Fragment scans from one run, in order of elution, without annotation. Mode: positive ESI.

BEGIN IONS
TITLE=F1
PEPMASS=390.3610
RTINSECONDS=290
116.0748 32
132.0983 22
149.0234 25
150.0251 41
169.1199 27
174.9619 38
183.0742 26
193.0149 21
207.1156 40
217.0999 28
217.1556 29
224.9086 30
233.1254 22
238.8789 24
240.2656 29
242.9012 35
249.0588 28
256.1269 32
266.2973 24
267.8738 36
279.9008 23
284.2921 28
284.8976 21
290.7079 23
326.3309 25
328.3189 100
328.4038 23
328.9194 29
329.3340 27
330.8919 34
332.9356 33
336.8739 25
369.1188 23
381.9689 30
390.3559 25
390.3620 43
END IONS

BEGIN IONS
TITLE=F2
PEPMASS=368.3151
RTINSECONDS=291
157.0992 33
203.9164 47
233.1072 22
235.0301 40
235.0578 36
237.0931 50
237.1145 36
244.8674 32
248.8988 29
257.0731 19
259.9224 42
261.9561 30
286.9256 39
290.8911 17
302.8783 19
306.8303 34
318.1832 40
321.9015 37
325.1750 30
328.8797 29
342.2322 16
352.3288 25
368.3098 100
END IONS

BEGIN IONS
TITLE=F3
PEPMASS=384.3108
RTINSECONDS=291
109.1089 15
140.9585 16
153.0939 16
169.0914 18
185.0385 19
192.9429 14
202.8895 17
205.0825 15
207.1040 16
209.0550 11
210.2156 15
213.8474 16
249.0964 18
250.9330 15
256.9072 14
258.9484 21
264.8548 9
269.9186 19
270.8933 20
273.1009 9
276.8939 14
291.0877 10
293.1273 13
297.0462 16
309.0744 15
313.2002 16
323.6809 21
330.8953 14
332.8810 12
339.1666 19
341.2025 20
343.1967 12
357.6723 15
365.1057 16
366.2544 13
384.3077 100
END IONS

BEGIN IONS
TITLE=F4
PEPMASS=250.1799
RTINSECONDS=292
72.0700 14
108.9947 5
128.9421 6
129.0663 19
131.0032 28
132.9523 22
136.0478 20
142.9871 34
146.9913 16
149.0578 19
152.9463 17
156.9745 25
158.9326 27
160.9037 16
162.9335 25
163.0223 5
167.0235 26
168.9207 19
171.0497 19
180.0724 18
195.9132 23
198.9283 48
198.9502 33
199.1221 9
212.9205 34
216.9368 18
230.9892 15
234.9498 100
235.2559 9
END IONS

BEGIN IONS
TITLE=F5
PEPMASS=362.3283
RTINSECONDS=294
76.0769 7
96.0850 7
101.0509 7
105.0423 7
132.1026 11
132.1227 7
133.1013 8
135.1121 6
146.1157 30
154.9996 8
157.0418 8
164.1339 9
169.2077 8
179.1154 7
212.2375 15
213.2415 8
213.8676 9
222.9113 6
233.8577 7
238.2549 6
256.2629 33
256.3049 9
257.2701 12
270.2770 9
279.1124 7
300.2903 100
300.8982 7
301.2907 37
302.2968 10
306.8265 8
314.3240 7
329.7240 8
334.2431 7
340.2662 7
342.3018 6
362.3276 38
END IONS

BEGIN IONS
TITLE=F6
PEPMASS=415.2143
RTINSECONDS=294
107.0824 16
115.0356 16
116.0532 17
119.0867 100
133.0646 12
135.0758 15
146.1220 21
159.0797 18
207.0925 15
225.0784 15
228.2285 13
244.9045 14
250.9329 16
256.2572 15
265.9304 17
269.1414 13
274.9380 17
282.8799 15
283.8542 18
306.8718 13
308.8611 13
314.2635 14
316.0825 17
320.3971 17
320.8921 14
325.9032 12
328.1800 17
344.2918 12
354.2722 16
354.8452 17
368.8701 12
371.9248 13
376.2526 15
391.2605 12
412.3449 12
413.3472 16
END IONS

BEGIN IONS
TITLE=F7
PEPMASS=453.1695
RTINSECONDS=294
109.0653 56
135.0774 61
149.1331 44
180.9515 35
182.0099 51
210.9948 43
216.9092 34
230.2431 41
230.9317 58
253.1685 33
269.1022 39
286.8849 50
301.2879 35
320.9598 41
331.8800 48
340.8755 39
341.2544 50
344.3141 100
351.8430 60
351.9251 39
356.1653 36
359.7704 45
368.1180 51
373.2724 55
378.8496 42
380.8896 36
382.9327 40
383.1979 39
389.8415 52
410.1632 53
415.8666 40
420.8583 41
430.8690 45
450.1331 41
450.3821 60
451.2213 39
END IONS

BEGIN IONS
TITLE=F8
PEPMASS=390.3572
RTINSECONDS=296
78.9680 13
115.0420 11
116.0714 36
123.0265 9
126.0674 10
190.8957 11
195.1428 11
245.0789 15
257.1177 9
279.1259 10
284.2973 12
295.0682 9
296.9195 10
300.8877 9
302.0619 11
314.0633 12
318.9073 12
321.8978 12
324.8593 14
324.9777 10
328.3255 10
329.2151 9
329.3167 12
330.8918 10
332.9210 9
336.3958 16
341.1732 13
341.2320 23
347.1878 11
352.9297 14
356.2105 11
373.8338 10
374.2531 9
376.1370 12
388.3626 11
390.3523 100
END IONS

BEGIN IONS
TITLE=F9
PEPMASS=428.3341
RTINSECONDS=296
119.0854 18
135.0775 16
146.1173 28
151.1462 17
194.0884 27
199.1194 22
216.0694 22
219.9606 15
253.9098 22
254.8773 20
295.1981 20
305.9702 16
307.1682 15
327.8740 19
328.9048 15
330.8954 15
331.0329 18
331.2138 18
335.2403 16
337.1951 15
341.1769 25
345.3040 19
345.7994 23
348.8649 14
351.8694 18
361.2737 13
364.4182 22
374.8651 21
381.1995 19
386.8472 17
389.7946 26
396.2375 26
399.8446 22
403.1005 17
404.2994 18
428.3327 100
END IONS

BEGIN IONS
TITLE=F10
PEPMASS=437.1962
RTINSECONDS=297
119.0844 10
122.1083 8
154.8214 9
165.0322 8
167.0569 9
191.8807 12
194.0634 8
210.0772 12
211.0642 9
259.9415 11
263.0323 11
281.2199 9
290.9033 11
310.8849 9
315.1971 8
324.2895 9
338.8736 12
342.8615 14
348.2076 10
356.2030 11
358.0297 12
360.8673 8
364.2587 10
366.8751 10
368.1944 8
370.8746 9
378.8753 14
380.9354 10
384.9326 9
392.8517 9
397.1565 9
418.8329 8
421.1972 12
423.2284 8
434.3857 11
437.1924 100
END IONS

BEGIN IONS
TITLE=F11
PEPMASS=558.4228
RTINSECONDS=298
109.1048 35
117.0920 100
131.1034 46
135.0058 54
157.1216 46
166.0635 46
175.1324 45
210.8750 5
220.9292 44
230.0471 34
230.2492 43
230.9288 49
247.1508 52
261.0265 21
311.2918 41
331.1848 39
335.1820 33
340.2810 30
351.3658 46
382.8400 24
389.9713 21
397.7275 52
418.3568 44
420.3241 28
437.0718 42
437.2174 35
450.3062 47
454.8337 28
458.8085 36
486.8395 40
493.1574 34
495.1869 25
501.2022 24
510.9879 46
541.3055 52
556.3040 25
END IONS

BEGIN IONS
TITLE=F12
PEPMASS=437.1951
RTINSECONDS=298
130.9986 5
145.8720 10
147.1142 6
178.0177 5
258.0496 7
285.1692 7
289.1632 6
301.0358 8
301.8197 6
303.1197 6
312.0922 6
323.1191 6
323.1442 6
324.1639 7
325.2607 6
325.3934 8
328.3148 8
328.3421 10
329.1898 9
330.3201 5
331.8872 7
342.1692 7
351.8728 6
355.8987 8
358.8579 8
368.8989 10
369.8715 9
372.3467 8
378.8679 11
386.7334 6
394.8487 8
395.2005 5
406.8827 9
417.8726 6
435.2522 7
437.1910 100
END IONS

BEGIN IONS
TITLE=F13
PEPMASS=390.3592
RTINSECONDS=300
121.1014 21
132.0993 33
133.1058 32
144.0759 25
146.1172 28
167.0313 22
202.9147 22
214.9188 28
230.9315 35
235.1641 24
240.2657 26
240.9147 28
241.1185 27
247.0973 22
250.9358 21
266.2936 22
269.1490 25
284.2970 54
287.1490 48
305.1744 25
306.8751 22
310.3622 22
320.8715 28
328.3203 100
329.3235 69
329.3493 27
330.3318 24
336.9354 25
340.3943 22
346.9020 23
365.1661 22
377.8744 23
383.9221 24
387.1323 40
388.3033 22
390.3586 56
END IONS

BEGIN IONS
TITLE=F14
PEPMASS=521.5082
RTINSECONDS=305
136.9306 27
147.0827 31
216.1334 47
248.9516 29
249.1416 23
250.1708 30
271.1156 21
272.9855 35
274.2669 31
288.2033 27
296.2520 100
296.3058 24
297.2608 54
298.2537 35
313.1118 23
359.2496 29
368.8354 37
404.9950 47
429.3424 23
429.9196 24
439.2344 42
441.2352 26
447.8610 38
448.9940 25
452.1647 18
453.2325 27
454.9604 24
460.5093 39
463.7845 27
464.8732 30
470.0637 36
500.2180 19
502.1416 32
509.9401 30
END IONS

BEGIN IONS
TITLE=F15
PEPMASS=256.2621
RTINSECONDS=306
69.0379 14
101.9365 13
102.0902 16
106.0701 13
107.0844 11
110.9783 12
124.9932 15
135.1144 16
140.1307 12
140.9868 13
146.9430 12
150.8699 11
153.0495 16
156.9769 17
169.0214 13
174.9842 14
176.9551 14
185.0086 11
187.1738 15
188.0155 15
194.9426 12
200.9453 16
212.9175 13
212.9494 13
216.9352 12
218.9329 22
221.9265 13
232.9612 14
233.0431 13
234.9447 27
235.9407 19
236.9458 15
240.2706 18
252.9501 27
252.9818 12
256.2627 100
END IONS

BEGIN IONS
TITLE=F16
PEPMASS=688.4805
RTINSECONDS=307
179.0009 8
185.0276 10
225.9386 10
251.2449 15
254.2330 15
274.2723 100
275.2734 24
296.2582 12
297.2518 8
313.2036 8
328.8757 13
331.1086 11
340.2806 7
373.1455 12
413.2585 15
422.0137 11
431.2654 11
433.0682 12
437.1834 14
475.8125 11
476.2986 12
524.7470 10
530.8380 14
531.7182 13
544.8604 6
553.5160 13
557.9938 8
577.7052 19
592.8380 10
596.7817 11
605.8975 16
606.7986 14
622.0522 6
625.9376 12
638.7614 13
670.1331 10
END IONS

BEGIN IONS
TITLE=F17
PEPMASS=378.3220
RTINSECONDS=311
69.0925 6
76.9415 10
95.0855 6
100.0815 7
118.0838 13
121.0709 8
130.0852 6
132.1013 21
136.0895 6
145.1044 7
159.1199 8
170.9768 7
172.9538 7
184.0738 8
185.8564 9
194.1382 9
228.2388 8
230.1677 6
234.9448 7
242.2451 7
248.9771 8
250.9676 7
272.2639 8
274.2722 7
283.7739 6
286.2719 100
287.2781 31
290.8875 7
291.0470 6
292.8958 7
298.3056 8
315.2027 7
318.8716 15
354.8828 7
360.3061 7
378.3200 12
END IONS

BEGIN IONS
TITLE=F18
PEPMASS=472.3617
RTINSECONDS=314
123.1170 12
125.0289 18
131.0807 11
135.0752 11
184.0713 11
201.0699 10
269.0274 17
271.0538 15
275.8657 14
302.1415 11
311.8677 18
317.0064 13
318.2755 13
326.9168 11
327.8705 12
330.3892 13
338.8078 13
339.1676 15
342.1954 10
354.8568 13
354.9317 15
358.1202 9
379.1868 11
406.2375 11
411.1873 11
413.1983 12
413.2711 12
415.2304 11
433.8720 9
433.9258 14
451.2186 12
453.6936 13
455.1861 15
456.3325 10
457.2756 11
472.3594 100
END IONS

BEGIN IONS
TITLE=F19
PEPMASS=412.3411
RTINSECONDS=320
72.0210 8
107.0829 7
107.0968 8
119.0858 100
120.0858 8
133.0607 21
135.0801 28
146.8707 10
159.0922 8
163.1213 9
172.0186 7
177.0054 8
184.0791 9
210.1059 6
224.8994 7
229.9112 11
244.1704 6
267.1480 7
274.8877 8
288.9299 8
298.8966 10
303.1757 9
314.8713 6
316.8502 8
324.1568 6
327.8773 6
330.3852 7
336.9465 7
351.4066 8
359.1707 10
368.8891 9
370.0399 9
370.2044 8
371.8940 7
388.8838 10
412.3385 69
END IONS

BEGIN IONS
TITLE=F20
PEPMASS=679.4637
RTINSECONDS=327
108.0437 25
210.8997 25
251.2136 18
254.1761 26
272.8283 29
283.1713 16
298.1753 21
313.1370 31
321.0634 22
338.3540 18
356.6613 15
388.1746 19
395.3671 16
420.2020 16
423.0281 31
437.1053 17
437.1910 71
437.2634 18
438.2000 40
439.1977 23
450.2179 19
474.6726 26
476.8288 18
478.7417 17
520.9909 30
524.3330 21
533.4952 27
538.7914 22
552.1370 25
564.3458 30
567.7244 17
580.7167 15
587.3258 27
597.1079 21
615.9662 22
679.4655 100
END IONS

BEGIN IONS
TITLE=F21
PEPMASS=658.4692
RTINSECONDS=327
99.0813 9
135.0475 10
165.1293 11
169.0914 9
175.1397 8
181.0801 7
185.1209 10
212.1435 8
242.1144 8
244.2642 100
245.2681 27
246.2793 9
316.9143 11
318.0165 10
320.3297 9
321.0813 8
325.2216 8
333.1098 8
335.1494 12
339.1814 9
396.7644 8
417.1944 8
419.8392 7
437.1948 11
443.5159 10
477.1893 9
484.1721 10
495.2889 8
496.2863 8
508.2178 8
510.3319 8
516.7548 9
561.2623 10
580.3956 11
581.3975 7
606.2898 8
END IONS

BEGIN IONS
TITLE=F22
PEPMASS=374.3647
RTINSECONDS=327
127.0004 25
143.9687 48
146.1919 38
152.9980 52
201.9303 47
202.0631 33
204.0215 55
217.0999 37
218.9913 27
236.1293 32
241.2796 44
244.9887 49
255.2681 32
263.0292 24
284.3171 33
286.3060 29
286.3463 35
294.3103 43
294.3581 33
312.3250 100
313.3309 71
314.3356 27
319.8707 43
326.9060 43
330.8774 25
336.9104 28
352.9037 34
354.2950 37
354.8868 26
356.3541 49
357.3565 37
357.8831 26
369.3137 38
371.8637 30
372.2412 36
374.3602 88
END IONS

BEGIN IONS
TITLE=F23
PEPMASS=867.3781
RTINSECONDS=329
115.0336 12
289.9184 19
318.2968 18
351.1536 16
405.8608 17
430.8447 21
437.1852 17
437.2510 14
450.1167 13
451.2145 17
452.8764 11
453.1649 100
453.2362 13
454.1781 68
454.3760 14
455.1649 37
455.3168 11
456.1754 12
493.2417 16
495.2934 15
519.1902 23
640.8098 22
658.7828 24
660.7498 12
713.8374 12
730.7985 25
735.1765 17
739.2104 12
744.1993 14
747.1757 21
810.6777 20
813.0806 22
821.2111 12
827.1780 12
832.4951 13
852.1213 13
END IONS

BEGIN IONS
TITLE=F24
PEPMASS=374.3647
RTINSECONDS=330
98.9743 15
102.0897 14
109.0943 13
132.0753 14
132.1014 14
146.1189 29
159.1248 12
161.1283 14
198.9565 15
208.1558 15
211.1971 14
215.1056 18
227.0341 15
254.9216 13
259.0891 13
265.1169 12
266.2711 13
269.2998 12
273.8540 17
288.2306 17
294.0542 17
307.9459 14
309.8615 18
310.3108 16
312.2856 17
312.3272 100
313.3282 33
314.3106 23
318.8724 14
329.8901 18
337.8782 12
350.8625 13
354.8829 12
356.3413 15
356.8939 15
374.3605 60
END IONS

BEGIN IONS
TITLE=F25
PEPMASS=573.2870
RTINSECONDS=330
107.0885 25
119.0875 29
138.0922 27
139.8225 27
142.9356 29
157.0941 23
173.0951 20
196.9501 24
234.9021 26
248.9581 15
251.1787 20
287.1443 27
291.1894 20
313.0663 16
319.0811 23
335.1454 20
353.3033 26
357.2396 22
377.3142 26
382.3185 23
392.8594 16
411.8285 20
423.2118 16
424.8337 20
429.8375 26
437.1892 43
442.7995 16
456.7953 18
461.1672 16
502.8509 20
518.7909 21
524.3098 18
531.1268 19
535.1498 19
548.1617 27
573.2805 100
END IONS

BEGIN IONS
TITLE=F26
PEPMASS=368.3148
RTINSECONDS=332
92.0249 11
94.0702 10
95.0836 11
123.0816 12
142.1701 10
161.0929 12
162.0132 11
171.1251 10
176.9341 12
179.1075 12
182.9207 10
214.9394 15
215.0910 13
229.0676 11
235.9275 10
242.9165 10
262.1008 9
268.2563 21
269.0696 7
283.8643 11
286.8175 11
289.1532 11
297.3033 9
301.8855 10
303.1551 8
310.8497 14
312.2505 13
315.3863 12
333.1168 8
336.1367 11
344.0446 10
345.0526 8
351.3098 15
357.2097 9
362.3934 14
368.3102 100
END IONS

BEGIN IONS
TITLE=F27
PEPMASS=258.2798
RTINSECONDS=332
51.9215 43
107.0886 37
110.9783 40
112.9186 32
116.0597 39
116.9893 30
128.9827 29
131.9725 35
135.0810 100
140.9159 43
143.0037 28
147.0805 21
149.0967 17
154.9427 35
157.0393 34
161.0223 28
171.9326 44
178.9292 38
187.0269 22
187.0487 29
190.0419 29
193.0534 29
193.0755 32
196.9361 27
198.9193 30
198.9255 22
198.9347 29
199.9144 13
200.9224 21
216.9420 36
234.9442 29
236.9490 35
239.9897 23
252.9503 10
253.9477 73
258.2778 28
END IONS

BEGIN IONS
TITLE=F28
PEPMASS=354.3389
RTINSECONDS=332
93.0677 30
98.9743 40
105.0667 28
106.0883 33
131.9719 40
133.0669 32
135.0791 37
149.0530 30
166.1173 29
180.9676 41
189.1628 65
201.0408 33
208.1070 29
210.8360 31
211.2289 44
212.9147 27
216.9063 32
237.0470 29
248.1523 37
266.9629 33
268.9027 32
273.3277 32
275.1128 29
276.8244 29
276.9170 35
282.9067 29
284.2565 29
292.2630 35
313.2002 29
314.9061 36
318.0340 38
331.2137 35
335.9434 29
336.3260 85
337.3282 47
354.3376 100
END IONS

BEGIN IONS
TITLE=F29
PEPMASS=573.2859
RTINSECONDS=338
104.1088 17
130.9988 19
142.9371 40
157.1067 20
168.0766 23
175.0424 22
184.0848 18
194.9179 31
245.1227 16
256.8851 19
263.0841 25
285.1663 22
292.8926 22
339.2144 23
342.1513 19
344.2516 17
362.9543 27
367.1497 23
368.3550 22
370.8672 18
378.7532 20
385.2646 23
386.2882 24
392.8677 17
410.8286 20
415.0967 18
418.2107 21
437.1895 64
437.2302 18
438.1952 23
486.2695 17
512.1938 18
526.7908 18
529.1810 21
535.1458 35
573.2820 100
END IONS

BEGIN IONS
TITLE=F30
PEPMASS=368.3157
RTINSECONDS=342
79.1023 3
94.0217 4
123.0793 3
144.0782 2
151.8339 2
159.1147 5
164.9349 3
176.0725 3
198.8273 2
209.0749 4
220.0016 3
221.0797 3
227.0909 3
229.0885 3
229.1126 3
250.1456 3
252.2641 3
259.8899 3
260.2716 4
268.2605 11
269.9738 3
276.1230 3
282.2799 4
285.1456 3
285.1691 3
297.0973 3
307.1992 3
319.1626 3
321.0985 2
322.8866 3
327.7979 4
337.1983 3
347.2095 3
362.3779 3
365.1775 2
368.3117 100
END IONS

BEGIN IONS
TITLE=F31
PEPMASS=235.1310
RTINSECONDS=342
56.9655 11
79.0757 64
96.9271 35
98.9742 11
108.9175 37
112.9904 60
115.0526 38
119.0744 30
123.0837 44
131.0805 47
132.9315 41
133.1012 12
134.9410 49
140.9819 45
145.0611 48
146.0666 54
147.1117 39
153.0495 10
156.9719 33
158.9868 44
160.9287 33
161.0915 45
164.0548 63
168.9205 35
172.0733 55
173.0138 33
198.9266 100
200.9250 53
201.0914 37
207.0351 32
211.0698 23
215.0325 33
216.9471 32
END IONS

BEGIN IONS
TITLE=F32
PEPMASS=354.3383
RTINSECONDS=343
99.0672 39
102.0891 45
103.0944 34
106.0659 43
106.0844 59
122.1037 49
140.9182 35
142.0134 25
160.0418 27
173.1290 38
179.9628 38
181.1173 29
222.9052 36
232.0845 33
246.9160 41
247.1192 40
258.2859 49
277.8940 35
278.2390 37
293.3007 68
296.3436 28
301.8921 44
304.8888 36
310.3236 53
311.3195 35
315.0329 27
317.9344 33
331.3799 38
331.8145 29
332.2096 35
334.3046 42
336.3203 81
337.3225 41
338.3416 37
341.1838 28
354.3366 100
END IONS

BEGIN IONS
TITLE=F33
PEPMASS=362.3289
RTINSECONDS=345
97.1073 10
97.9657 7
104.0710 9
110.1478 10
132.0997 16
156.0238 6
156.9370 7
162.1113 13
166.1044 19
178.0786 7
179.9734 7
212.9202 9
227.2408 9
248.0737 12
248.8889 7
251.1249 6
252.9152 6
254.2898 6
266.8618 7
270.2777 100
271.2833 30
274.8948 6
277.1750 8
278.8596 7
297.1761 8
298.3084 10
300.9252 8
301.3601 7
303.8859 7
306.8959 8
314.3040 43
315.3096 13
318.9032 7
321.8867 9
338.3717 7
344.3110 8
END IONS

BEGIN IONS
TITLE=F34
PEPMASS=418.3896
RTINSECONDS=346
91.0543 11
107.0858 21
108.0890 12
108.1076 17
112.1168 15
119.0838 40
120.0923 15
132.0994 15
135.0739 15
146.1123 12
149.0212 15
149.1305 15
157.0491 15
169.0782 14
184.0736 12
198.9675 18
207.9949 11
212.0099 12
222.9171 13
232.1391 12
241.1401 14
245.1346 13
252.1443 12
253.7668 13
256.2569 13
278.9626 13
288.8925 18
298.3121 11
312.3268 54
321.1464 13
356.3483 100
357.3533 15
358.3868 12
367.1947 11
368.8889 14
418.3879 54
END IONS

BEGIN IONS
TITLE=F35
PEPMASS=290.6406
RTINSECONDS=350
91.0516 40
102.0148 42
104.1127 40
105.0688 30
106.9281 27
107.0844 55
118.8662 30
136.9936 40
149.0068 28
152.0571 33
159.0772 26
160.0495 47
161.0349 31
169.0060 29
169.0473 37
181.0291 33
182.9879 30
184.0719 100
186.9671 32
197.8751 37
210.9630 30
214.0247 27
226.9922 30
231.0678 35
232.2545 31
249.1843 41
249.2187 34
250.1788 27
252.9724 29
257.9599 31
258.1359 28
259.1819 31
261.1035 33
268.8934 28
270.2715 29
288.2813 32
END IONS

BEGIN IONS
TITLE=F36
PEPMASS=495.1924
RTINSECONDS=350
105.1075 6
119.0854 8
125.0035 16
142.0183 8
147.1257 7
166.0275 8
174.1303 7
179.0436 9
181.0243 12
184.0722 100
185.0759 11
195.0455 8
197.0534 6
199.0267 8
199.0940 8
227.0461 7
283.1031 7
290.0603 7
290.1687 6
293.0698 7
298.9517 7
313.1243 14
324.8986 7
329.8938 7
334.8433 7
341.1620 7
343.1819 7
351.1346 8
369.1843 11
406.3654 7
411.8447 8
423.2364 7
437.1887 8
453.1469 10
479.1830 7
493.3113 13
END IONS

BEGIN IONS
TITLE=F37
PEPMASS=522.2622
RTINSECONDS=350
138.9748 11
145.9977 10
146.0980 11
169.1042 11
174.9711 12
175.1159 10
184.0727 56
195.0009 17
245.9982 11
254.0016 14
255.0995 12
265.7780 14
300.2944 11
322.3689 10
329.9696 12
333.0841 11
349.1732 11
357.0668 11
361.2772 18
361.3264 11
370.8822 10
383.2603 13
384.2656 10
455.2366 14
458.3355 14
459.0427 11
461.2086 23
462.2015 16
479.2137 100
480.2201 26
481.2314 20
482.2308 16
495.1734 13
497.1922 16
519.1691 19
520.1781 11
END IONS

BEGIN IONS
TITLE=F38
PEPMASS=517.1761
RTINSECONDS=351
104.1064 22
142.9396 7
143.0871 7
146.9986 11
166.8129 6
169.0940 7
181.0908 6
184.0726 100
184.1017 15
185.0224 6
185.0752 8
185.1387 7
187.0162 7
188.0349 6
199.0381 7
250.9363 6
258.1093 11
294.3445 8
311.2559 6
312.2578 7
319.0779 7
320.0486 8
326.1370 8
328.3209 8
333.1716 8
338.2773 6
365.7676 8
384.8744 10
449.2099 6
451.2066 6
452.2417 7
457.2297 9
496.9016 7
500.3123 6
508.3300 6
517.1718 22
END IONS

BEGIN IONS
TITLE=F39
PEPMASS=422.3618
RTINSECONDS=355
109.1005 28
132.1047 27
135.0866 30
151.0678 26
191.0714 26
203.1046 23
242.9256 30
245.2344 22
252.2736 22
260.9234 22
267.9645 28
268.2120 28
269.3044 23
298.9034 22
303.0960 30
303.1929 32
304.8923 25
311.2564 24
313.3268 21
327.8592 29
328.1258 24
331.2388 22
342.2243 21
353.1461 21
356.3476 25
357.3532 28
358.3591 51
366.8938 21
374.1411 27
375.2229 30
376.3217 29
379.1591 22
419.3840 22
420.3450 59
420.3787 39
422.3626 100
END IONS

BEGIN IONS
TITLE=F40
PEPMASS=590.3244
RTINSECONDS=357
104.1054 69
116.1195 35
173.0975 28
185.0679 25
190.0773 22
195.1147 21
227.1208 20
230.2850 29
263.1245 22
289.0615 22
332.0572 24
351.2794 20
364.1936 24
385.2637 27
386.3068 23
392.6697 23
393.8451 30
396.3555 21
398.2426 22
425.8258 21
433.2498 23
434.9281 28
436.2565 33
480.8318 24
480.9016 22
483.1592 23
492.8739 28
501.2103 28
531.2452 100
532.2466 98
533.2460 27
534.8547 24
544.3167 23
557.2511 25
570.3054 27
574.3682 27
END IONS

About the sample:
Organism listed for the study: Bryozoan and Tunicates
Acquired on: maXis
Preparation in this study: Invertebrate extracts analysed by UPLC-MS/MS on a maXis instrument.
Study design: Extracts of bryozoan and tunicate invertebrates from a reef were profiled by UPLC-MS/MS for molecular networking.
This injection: method: UPLC-MS/MS, maXis; material: invertebrate extract (bryozoan or tunicate)
Data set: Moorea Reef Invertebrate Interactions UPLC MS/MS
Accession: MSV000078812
